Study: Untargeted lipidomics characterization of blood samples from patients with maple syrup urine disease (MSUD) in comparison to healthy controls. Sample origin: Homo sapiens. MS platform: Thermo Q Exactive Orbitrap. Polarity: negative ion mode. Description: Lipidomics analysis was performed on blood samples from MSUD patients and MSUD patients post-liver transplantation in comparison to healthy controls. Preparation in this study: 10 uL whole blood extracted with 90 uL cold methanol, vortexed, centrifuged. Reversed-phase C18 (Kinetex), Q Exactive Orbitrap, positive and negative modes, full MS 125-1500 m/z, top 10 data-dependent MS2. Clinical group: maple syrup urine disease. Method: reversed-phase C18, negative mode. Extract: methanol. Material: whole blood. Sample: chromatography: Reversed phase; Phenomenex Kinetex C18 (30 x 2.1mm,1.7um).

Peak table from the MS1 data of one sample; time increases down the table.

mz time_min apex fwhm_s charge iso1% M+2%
906.482 2.97 3.5e4 3 - - -
351.203 2.97 2.8e4 15 - - -
787.523 2.98 9.8e4 3 - - -
820.514 2.98 8.2e4 3 1 73 -
846.471 2.98 6.8e4 3 - - -
924.454 2.98 6.4e4 3 - - -
521.384 2.98 6.1e4 4 - - -
149.008 2.98 6.1e4 10 - - -
224.027 2.98 5.4e4 12 - - -
417.340 2.98 5.0e4 18 - - -
862.611 2.98 4.3e4 5 - - -
229.144 2.98 3.5e4 24 - - -
475.382 2.98 3.5e4 10 - - -
403.325 2.98 2.9e4 13 - - -
225.025 2.98 2.7e4 16 - - -
771.521 2.99 1.3e5 4 - - -
1126.054 2.99 1.1e5 3 - - -
766.503 2.99 9.7e4 4 - - -
886.672 2.99 8.0e4 10 - - -
806.534 2.99 7.6e4 4 - - -
520.393 2.99 7.4e4 11 - - -
736.609 2.99 7.3e4 3 - - -
536.381 2.99 6.5e4 21 - - -
716.522 2.99 3.3e4 3 - - -
327.254 2.99 3.1e4 18 - - -
505.375 2.99 3.0e4 6 - - -
985.639 2.99 2.9e4 4 - - -
510.364 2.99 2.4e4 13 - - -
792.517 3.00 1.5e5 5 1 44 -
736.523 3.00 1.4e5 3 - - -
1485.062 3.00 1.1e5 3 - - -
763.560 3.00 1.0e5 4 - - -
507.478 3.00 7.8e4 3 - - -
561.488 3.00 7.0e4 9 - - -
351.327 3.00 4.7e4 6 - - -
212.129 3.00 4.3e4 13 - - -
511.359 3.00 3.2e4 15 - - -
887.683 3.01 1.4e5 5 1 61 -
768.520 3.01 9.5e4 3 - - -
918.616 3.02 1.8e5 4 - - -
764.524 3.02 1.3e5 10 - - -
934.452 3.02 1.1e5 4 - - -
625.469 3.02 4.1e4 4 - - -
291.200 3.02 3.8e4 9 - - -
569.282 3.02 3.5e4 11 - - -
986.480 3.04 1.2e5 4 - - -
1287.772 3.04 9.3e4 4 - - -
758.534 3.04 9.0e4 10 - - -
353.200 3.04 4.1e4 13 - - -
892.518 3.05 1.8e5 3 - - -
848.543 3.05 1.1e5 7 - - -
419.257 3.05 1.1e5 7 - - -
152.994 3.05 1.0e5 6 - - -
659.467 3.05 8.3e4 4 - - -
223.019 3.05 6.4e4 7 - - -
446.374 3.07 1.3e5 3 - - -
849.548 3.07 1.2e5 5 - - -
837.631 3.07 1.1e5 3 - - -
744.517 3.07 8.2e4 5 - - -
209.138 3.07 7.8e4 3 - - -
611.383 3.07 4.6e4 14 - - -
307.194 3.07 4.4e4 17 - - -
151.039 3.07 4.2e4 9 - - -
952.483 3.08 1.3e5 3 - - -
818.533 3.08 1.3e5 5 1 57 -
387.026 3.08 9.2e4 11 - - -
770.532 3.08 8.5e4 6 - - -
327.190 3.08 5.2e4 5 - - -
221.066 3.08 5.0e4 46 - - -
221.121 3.08 3.5e4 22 - - -
657.487 3.09 1.6e5 6 - - -
929.481 3.09 1.3e5 3 - - -
535.358 3.09 1.1e5 6 - - -
255.197 3.09 8.8e4 41 - - -
203.137 3.09 6.3e4 4 - - -
595.376 3.09 5.8e4 10 - - -
731.502 3.10 1.5e5 6 - - -
391.358 3.10 1.2e5 5 - - -
389.291 3.14 1.2e5 28 - - -
366.221 3.16 5.8e4 22 - - -
467.410 3.18 1.8e5 7 - - -
805.609 3.18 1.1e5 6 - - -
304.236 3.20 1.8e5 6 - - -
686.518 3.20 1.5e5 9 - - -
309.174 3.20 1.2e5 11 - - -
327.233 3.20 1.2e5 7 - - -
391.305 3.20 7.9e4 9 - - -
201.076 3.20 6.9e4 18 - - -
681.532 3.26 1.7e5 5 - - -
912.597 3.26 1.7e5 5 - - -
461.349 3.26 1.1e5 20 - - -
185.081 3.28 4.3e4 11 - - -
728.596 3.33 1.1e5 6 - - -
741.594 3.37 1.6e5 10 - - -
699.479 3.37 1.4e5 15 - - -
716.555 3.39 1.2e5 5 - - -
155.321 3.41 1.4e5 6 - - -
375.294 3.41 9.2e4 26 - - -
908.675 3.43 1.7e5 5 - - -
988.775 3.49 1.8e5 7 - - -
